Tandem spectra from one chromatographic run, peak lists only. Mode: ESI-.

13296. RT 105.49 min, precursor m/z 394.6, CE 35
202.6 / 10
322.9 / 16
325.9 / 8
332.9 / 24
334.0 / 60
335.1 / 14
336.9 / 12
348.9 / 9
350.0 / 77
350.9 / 100
351.7 / 8
358.7 / 9
363.9 / 17
365.0 / 21
366.7 / 17
375.9 / 34
376.9 / 41
385.9 / 8

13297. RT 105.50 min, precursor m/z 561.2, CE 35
472.8 / 30
486.7 / 46
487.7 / 37
498.1 / 26
512.4 / 56
514.7 / 58
515.7 / 27
516.8 / 95
517.8 / 100
524.5 / 30
530.7 / 34
531.9 / 43
534.4 / 27
538.7 / 94
542.6 / 46
543.4 / 83
546.2 / 31
552.2 / 62

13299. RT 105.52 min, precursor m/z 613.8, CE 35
507.5 / 30
523.7 / 54
529.3 / 19
537.5 / 19
541.5 / 21
542.6 / 26
565.9 / 19
569.7 / 100
570.7 / 39
571.8 / 21
577.8 / 21
582.7 / 22
586.6 / 29
590.2 / 32
591.3 / 37
592.3 / 21
595.8 / 53
599.9 / 30

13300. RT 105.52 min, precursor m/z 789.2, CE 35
642.7 / 71
699.0 / 41
714.7 / 39
716.5 / 32
724.5 / 43
728.6 / 35
742.7 / 100
743.9 / 47
744.6 / 47
745.6 / 37
746.3 / 31
758.5 / 53
762.5 / 42
765.5 / 49
767.8 / 52
770.6 / 84
771.7 / 39
774.4 / 39

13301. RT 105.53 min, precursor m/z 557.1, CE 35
335.0 / 18
437.1 / 82
482.8 / 19
483.8 / 21
496.0 / 24
497.1 / 100
510.9 / 22
512.1 / 26
513.1 / 57
513.9 / 56
520.0 / 24
525.2 / 20
526.7 / 27
528.0 / 17
533.2 / 18
534.5 / 26
535.4 / 21
538.8 / 60

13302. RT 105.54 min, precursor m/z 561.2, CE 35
486.8 / 24
503.1 / 24
506.3 / 22
514.9 / 28
515.9 / 42
516.8 / 100
517.6 / 59
518.9 / 32
528.5 / 20
530.7 / 45
531.8 / 63
532.8 / 23
533.6 / 32
534.8 / 21
538.5 / 29
542.8 / 60
543.9 / 56
551.5 / 33

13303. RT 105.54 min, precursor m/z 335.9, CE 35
145.9 / 8
189.8 / 35
190.9 / 13
261.9 / 13
265.0 / 6
275.0 / 12
276.0 / 4
280.0 / 4
289.7 / 12
291.8 / 100
293.0 / 3
309.0 / 7
314.4 / 4
317.8 / 20
320.6 / 3
321.8 / 4
323.8 / 4

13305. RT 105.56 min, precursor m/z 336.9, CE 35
146.8 / 16
190.9 / 100
262.8 / 9
290.8 / 9
292.9 / 85
319.8 / 3

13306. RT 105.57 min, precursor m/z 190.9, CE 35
146.8 / 100

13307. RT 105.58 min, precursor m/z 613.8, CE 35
468.0 / 34
523.7 / 67
537.9 / 23
539.8 / 52
544.4 / 23
552.1 / 28
553.1 / 26
555.5 / 41
567.0 / 100
567.9 / 70
568.8 / 34
569.7 / 57
570.6 / 45
583.0 / 28
584.0 / 30
591.2 / 66
595.6 / 68
605.0 / 40

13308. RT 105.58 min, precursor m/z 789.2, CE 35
642.7 / 39
686.7 / 32
698.5 / 63
699.6 / 51
701.8 / 28
709.4 / 27
728.8 / 26
731.0 / 54
742.4 / 51
744.0 / 27
745.4 / 31
750.1 / 30
752.6 / 33
759.5 / 79
760.8 / 31
765.5 / 58
770.6 / 100
775.6 / 27

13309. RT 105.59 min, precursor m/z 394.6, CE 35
231.9 / 14
305.8 / 27
320.9 / 17
323.0 / 29
332.8 / 16
334.2 / 99
335.8 / 30
336.9 / 14
347.8 / 22
349.8 / 84
350.8 / 100
358.5 / 21
363.8 / 20
364.9 / 20
366.8 / 60
376.1 / 62
376.9 / 42
379.9 / 17

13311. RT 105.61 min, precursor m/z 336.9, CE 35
146.9 / 9
190.8 / 100
262.9 / 12
290.8 / 7
292.8 / 79
308.6 / 4
319.8 / 6

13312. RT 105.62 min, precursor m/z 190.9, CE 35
146.9 / 100

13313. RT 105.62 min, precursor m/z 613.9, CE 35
523.6 / 39
529.4 / 30
539.6 / 55
545.0 / 23
567.8 / 28
569.7 / 100
570.6 / 34
572.3 / 25
575.7 / 59
583.9 / 45
584.8 / 46
590.4 / 30
592.0 / 22
593.7 / 23
595.4 / 55
598.7 / 23
600.2 / 42
604.2 / 31

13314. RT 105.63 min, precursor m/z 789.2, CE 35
643.8 / 36
653.5 / 48
671.1 / 96
672.8 / 50
698.6 / 58
714.7 / 43
727.7 / 34
730.1 / 34
737.9 / 82
739.5 / 40
743.6 / 85
744.6 / 100
746.6 / 75
758.4 / 49
766.0 / 95
770.8 / 93
771.6 / 85
775.3 / 62

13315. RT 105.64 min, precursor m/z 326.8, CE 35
131.7 / 3
136.8 / 10
180.9 / 100
213.5 / 4
237.9 / 3
253.7 / 4
270.9 / 5
282.9 / 73
283.8 / 9
285.9 / 5
296.9 / 8
298.9 / 8
299.8 / 5
306.5 / 4
308.9 / 25
314.0 / 3

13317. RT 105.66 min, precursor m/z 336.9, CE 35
146.9 / 13
190.8 / 100
262.8 / 9
290.8 / 3
292.8 / 62
319.2 / 4
319.9 / 6

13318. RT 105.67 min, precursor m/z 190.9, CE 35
146.9 / 100

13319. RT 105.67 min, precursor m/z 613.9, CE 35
507.7 / 19
523.7 / 39
539.7 / 35
540.9 / 20
543.8 / 22
545.6 / 19
560.5 / 20
568.9 / 16
569.8 / 100
570.7 / 62
580.8 / 20
582.5 / 41
584.2 / 17
586.9 / 29
591.4 / 55
596.0 / 45
598.5 / 16
600.2 / 24

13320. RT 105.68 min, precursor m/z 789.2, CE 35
642.9 / 57
676.7 / 29
677.9 / 63
698.7 / 75
699.5 / 37
704.8 / 31
712.5 / 39
715.7 / 53
718.5 / 33
721.6 / 38
742.6 / 30
745.3 / 100
758.6 / 54
759.9 / 31
761.5 / 36
762.8 / 35
770.7 / 62
772.9 / 43

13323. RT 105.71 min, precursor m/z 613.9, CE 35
523.8 / 66
526.2 / 19
539.8 / 35
542.6 / 13
547.0 / 19
556.2 / 20
567.6 / 19
569.5 / 100
570.4 / 62
576.2 / 31
577.2 / 15
584.7 / 27
586.7 / 46
590.3 / 21
591.2 / 31
595.5 / 19
599.1 / 17
600.2 / 19

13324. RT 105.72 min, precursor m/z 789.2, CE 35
685.7 / 39
700.1 / 63
701.2 / 31
714.6 / 45
715.7 / 71
721.3 / 56
729.4 / 36
730.4 / 54
731.9 / 31
743.7 / 61
744.6 / 79
745.4 / 38
751.6 / 44
752.8 / 36
755.3 / 39
760.7 / 35
766.6 / 100
771.4 / 35

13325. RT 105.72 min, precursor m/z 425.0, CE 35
307.0 / 15
334.9 / 30
336.9 / 99
352.8 / 28
378.9 / 21
379.8 / 16
380.8 / 100
381.9 / 63
389.1 / 41
394.9 / 14
396.4 / 28
397.9 / 24
401.6 / 17
403.1 / 18
404.5 / 13
406.8 / 29
407.9 / 27
415.9 / 69

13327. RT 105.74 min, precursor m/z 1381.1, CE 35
1234.3 / 43
1246.0 / 100
1307.1 / 59
1362.8 / 22

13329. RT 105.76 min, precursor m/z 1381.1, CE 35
1145.1 / 28
1310.3 / 21
1336.7 / 100

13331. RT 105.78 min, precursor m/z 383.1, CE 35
294.8 / 18
309.0 / 11
310.7 / 13
311.9 / 12
322.8 / 8
328.7 / 12
336.8 / 9
338.8 / 100
339.9 / 13
345.9 / 10
353.0 / 14
354.8 / 16
355.7 / 62
357.0 / 12
361.5 / 17
364.9 / 16
369.9 / 12
374.0 / 30

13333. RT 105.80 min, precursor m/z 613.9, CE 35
507.7 / 15
523.7 / 63
524.9 / 22
539.7 / 27
553.1 / 24
569.8 / 100
570.7 / 77
571.7 / 18
577.8 / 17
583.7 / 21
584.9 / 26
590.3 / 55
591.4 / 55
592.6 / 14
595.3 / 18
596.3 / 50
599.3 / 14
613.6 / 15

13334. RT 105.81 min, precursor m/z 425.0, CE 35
278.8 / 29
306.7 / 24
334.8 / 22
336.9 / 100
352.9 / 15
380.9 / 73
381.8 / 38
392.8 / 27
397.7 / 15
400.9 / 16
402.1 / 24
403.5 / 50
407.0 / 95
407.8 / 42
410.5 / 20
411.2 / 15
412.7 / 18
424.6 / 31

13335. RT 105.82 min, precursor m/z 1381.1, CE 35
1201.0 / 47
1278.2 / 14
1313.1 / 100
1317.0 / 18
1347.0 / 73

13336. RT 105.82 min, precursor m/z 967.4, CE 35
771.9 / 69
822.1 / 58
838.4 / 42
862.1 / 84
877.1 / 63
879.9 / 86
891.5 / 84
893.4 / 35
909.6 / 77
921.7 / 92
922.6 / 56
924.6 / 36
933.4 / 46
937.5 / 33
944.4 / 100
945.3 / 90
949.4 / 84
953.0 / 81

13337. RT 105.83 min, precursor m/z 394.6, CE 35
275.2 / 10
311.1 / 11
316.5 / 11
322.1 / 16
323.1 / 24
334.0 / 93
335.1 / 11
336.4 / 56
348.0 / 11
350.0 / 50
350.7 / 100
351.7 / 25
352.9 / 11
358.8 / 12
364.9 / 17
366.7 / 25
373.1 / 21
376.8 / 52

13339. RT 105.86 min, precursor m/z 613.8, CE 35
467.8 / 22
507.8 / 26
518.5 / 21
523.6 / 22
537.7 / 18
541.0 / 53
543.0 / 29
552.4 / 19
567.7 / 31
568.9 / 27
569.8 / 57
570.8 / 34
584.0 / 60
584.8 / 25
585.8 / 20
590.8 / 77
595.5 / 100
596.5 / 18

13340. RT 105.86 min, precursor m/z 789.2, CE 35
691.3 / 49
714.7 / 31
716.6 / 63
721.7 / 80
724.4 / 26
735.4 / 56
744.7 / 100
745.7 / 85
747.6 / 24
749.7 / 29
752.6 / 21
758.6 / 54
762.6 / 27
763.7 / 54
765.4 / 34
766.3 / 60
770.6 / 24
775.2 / 26

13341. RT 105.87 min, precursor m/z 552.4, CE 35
405.7 / 28
478.0 / 31
478.8 / 48
481.5 / 38
492.0 / 38
502.3 / 26
505.6 / 54
507.9 / 100
508.7 / 81
509.6 / 24
515.6 / 28
521.8 / 47
522.8 / 48
530.0 / 48
530.7 / 48
533.8 / 72
534.7 / 63
542.8 / 65

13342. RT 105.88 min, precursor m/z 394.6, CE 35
246.0 / 16
320.0 / 19
329.7 / 15
332.7 / 29
334.1 / 57
335.1 / 28
349.8 / 100
350.8 / 76
363.7 / 41
365.2 / 41
366.9 / 47
367.8 / 16
372.3 / 49
373.3 / 26
376.3 / 67
376.9 / 44
380.3 / 16
387.0 / 23

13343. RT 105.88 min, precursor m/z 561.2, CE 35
487.2 / 42
493.2 / 46
500.8 / 31
514.6 / 27
515.6 / 44
516.7 / 100
517.8 / 97
525.3 / 27
530.8 / 75
531.8 / 30
534.7 / 30
536.9 / 24
538.5 / 82
539.7 / 48
542.8 / 83
543.7 / 80
548.1 / 39
552.3 / 24

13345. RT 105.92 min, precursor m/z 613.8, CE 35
496.0 / 16
497.3 / 34
507.7 / 32
511.7 / 28
523.7 / 20
528.5 / 16
542.9 / 25
555.7 / 29
568.3 / 41
569.7 / 100
570.8 / 43
576.8 / 33
591.0 / 91
595.5 / 70
596.4 / 28
598.2 / 29
598.9 / 17
604.6 / 18

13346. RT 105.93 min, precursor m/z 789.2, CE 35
665.8 / 32
699.6 / 84
700.6 / 91
714.5 / 65
717.4 / 46
720.7 / 63
730.0 / 44
742.7 / 31
743.5 / 66
744.6 / 92
745.4 / 80
748.4 / 39
757.0 / 46
759.2 / 100
762.9 / 41
766.2 / 66
769.6 / 44
776.1 / 33

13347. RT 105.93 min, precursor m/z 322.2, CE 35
176.0 / 25
193.1 / 12
222.1 / 70
227.1 / 8
232.0 / 17
239.0 / 9
275.7 / 25
277.8 / 100
278.9 / 46
292.6 / 29
294.1 / 28
294.8 / 19
303.8 / 40
304.9 / 28
306.4 / 62
307.3 / 45
308.4 / 17
322.4 / 41

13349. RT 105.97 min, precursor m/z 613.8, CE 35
517.7 / 23
539.9 / 35
540.8 / 17
553.0 / 18
561.2 / 22
567.9 / 63
569.6 / 100
570.7 / 98
575.9 / 28
583.1 / 18
583.8 / 25
584.7 / 41
585.5 / 23
590.6 / 48
591.6 / 38
595.6 / 93
600.1 / 17
604.5 / 20

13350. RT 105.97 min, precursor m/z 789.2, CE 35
698.7 / 21
699.7 / 25
714.7 / 29
721.7 / 37
723.1 / 29
728.9 / 15
731.2 / 24
743.0 / 23
744.4 / 100
745.3 / 32
746.6 / 43
751.0 / 21
760.7 / 14
761.4 / 12
765.7 / 36
766.5 / 16
771.7 / 22
773.7 / 15

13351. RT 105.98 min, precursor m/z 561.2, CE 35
486.8 / 44
487.9 / 49
498.8 / 23
502.6 / 29
512.6 / 31
515.6 / 50
516.8 / 49
517.9 / 100
525.0 / 42
531.2 / 41
532.2 / 71
532.9 / 27
533.6 / 24
534.5 / 19
538.8 / 55
540.0 / 50
542.6 / 82
545.8 / 19

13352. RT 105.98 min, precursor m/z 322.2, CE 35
168.1 / 12
169.9 / 14
176.0 / 14
222.2 / 53
237.0 / 43
252.9 / 13
276.0 / 13
278.0 / 95
278.9 / 50
285.8 / 10
293.0 / 38
294.3 / 92
303.7 / 78
304.9 / 25
306.3 / 96
307.3 / 99
308.2 / 11
322.3 / 100

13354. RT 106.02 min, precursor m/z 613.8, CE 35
508.0 / 23
543.7 / 29
553.1 / 25
556.0 / 32
560.7 / 96
567.7 / 24
569.6 / 93
570.7 / 41
584.5 / 36
585.4 / 44
586.5 / 65
590.5 / 92
591.3 / 100
592.2 / 45
595.6 / 48
600.7 / 25
604.6 / 36
605.3 / 33

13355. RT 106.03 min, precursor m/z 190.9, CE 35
146.8 / 100

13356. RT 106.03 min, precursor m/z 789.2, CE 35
664.3 / 23
672.5 / 46
698.5 / 36
709.8 / 42
715.7 / 27
717.3 / 53
723.2 / 52
744.4 / 100
745.6 / 22
748.6 / 35
752.7 / 28
757.9 / 91
765.4 / 27
767.2 / 80
767.8 / 79
770.5 / 62
773.5 / 34
775.2 / 24

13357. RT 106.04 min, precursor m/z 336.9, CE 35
102.9 / 4
146.8 / 7
165.1 / 4
190.9 / 100
249.9 / 3
262.9 / 15
264.2 / 10
264.8 / 12
274.7 / 12
290.8 / 24
292.9 / 74
299.8 / 4
303.0 / 3
306.8 / 9
309.0 / 11
318.9 / 18
319.8 / 30
321.4 / 8

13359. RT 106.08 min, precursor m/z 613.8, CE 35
523.8 / 23
542.8 / 33
543.9 / 26
554.1 / 43
568.9 / 37
569.7 / 44
570.6 / 28
576.2 / 24
578.5 / 28
584.7 / 78
586.9 / 33
589.8 / 31
590.7 / 59
591.4 / 34
595.8 / 100
598.9 / 26
600.3 / 43
603.8 / 41

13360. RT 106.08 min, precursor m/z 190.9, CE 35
146.8 / 100

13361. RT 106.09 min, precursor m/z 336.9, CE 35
146.9 / 11
190.8 / 81
263.0 / 4
265.0 / 10
290.7 / 6
292.9 / 100
299.8 / 4
304.8 / 4
305.8 / 8
306.8 / 9
309.8 / 4
318.7 / 20
319.8 / 41
328.1 / 4

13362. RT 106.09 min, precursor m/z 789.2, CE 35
593.4 / 41
643.9 / 19
671.6 / 45
722.0 / 16
726.6 / 16
729.0 / 29
730.5 / 17
731.9 / 17
742.4 / 37
743.7 / 43
745.0 / 50
745.8 / 43
746.7 / 23
760.6 / 16
761.7 / 17
764.6 / 79
765.8 / 100
766.8 / 94

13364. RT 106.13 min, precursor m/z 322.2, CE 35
194.0 / 14
195.2 / 10
222.0 / 100
223.4 / 10
237.3 / 48
249.8 / 12
265.0 / 12
273.9 / 23
276.8 / 11
278.1 / 44
279.2 / 25
290.8 / 19
294.3 / 38
303.8 / 44
304.9 / 9
306.1 / 78
307.1 / 91
322.3 / 42

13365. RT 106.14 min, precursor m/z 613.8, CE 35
523.8 / 50
533.1 / 40
540.7 / 60
541.8 / 48
556.9 / 39
567.1 / 38
569.0 / 61
569.7 / 62
570.7 / 69
577.6 / 54
582.6 / 69
583.8 / 52
585.8 / 55
591.1 / 55
592.4 / 100
600.1 / 45
604.7 / 59
613.5 / 51

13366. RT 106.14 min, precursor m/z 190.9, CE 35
146.9 / 100

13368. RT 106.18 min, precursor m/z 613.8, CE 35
523.9 / 10
540.3 / 15
542.5 / 24
554.7 / 13
558.7 / 9
567.6 / 22
568.3 / 17
569.6 / 100
570.6 / 26
571.3 / 24
575.3 / 18
576.6 / 16
577.3 / 21
578.8 / 26
584.0 / 55
592.2 / 36
595.6 / 35
600.3 / 12

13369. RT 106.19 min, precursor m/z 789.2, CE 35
580.8 / 29
701.5 / 67
717.0 / 30
717.6 / 69
718.6 / 24
733.2 / 21
734.5 / 40
736.2 / 41
737.6 / 25
743.4 / 33
745.7 / 54
751.1 / 48
759.7 / 32
763.1 / 22
765.3 / 95
766.9 / 99
767.6 / 100
770.4 / 77

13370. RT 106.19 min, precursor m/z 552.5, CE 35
375.8 / 20
436.9 / 19
477.4 / 59
478.8 / 24
479.6 / 28
492.1 / 36
494.0 / 23
500.9 / 42
507.7 / 100
508.8 / 45
509.7 / 32
523.5 / 25
526.4 / 20
529.5 / 24
530.6 / 53
534.8 / 32
538.7 / 42
552.7 / 33

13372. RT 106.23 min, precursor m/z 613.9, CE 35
523.2 / 40
531.6 / 23
542.4 / 41
563.2 / 61
567.8 / 63
569.4 / 100
570.6 / 67
571.7 / 35
578.8 / 59
584.4 / 58
587.0 / 23
590.5 / 62
592.1 / 29
595.5 / 88
596.5 / 80
598.7 / 35
599.7 / 58
605.0 / 29

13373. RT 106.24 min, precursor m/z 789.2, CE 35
662.4 / 38
670.6 / 40
718.8 / 28
721.9 / 36
724.2 / 76
727.3 / 24
731.4 / 44
732.1 / 29
737.7 / 23
744.7 / 23
745.9 / 22
749.4 / 97
754.5 / 47
760.2 / 100
765.3 / 48
767.5 / 32
773.6 / 43
775.6 / 44

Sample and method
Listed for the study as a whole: food metagenome, blank sample
Instrument: LTQ-FT (Thermo Fisher Scientific)
Sample: organism: food metagenome; food: Bread
Dataset: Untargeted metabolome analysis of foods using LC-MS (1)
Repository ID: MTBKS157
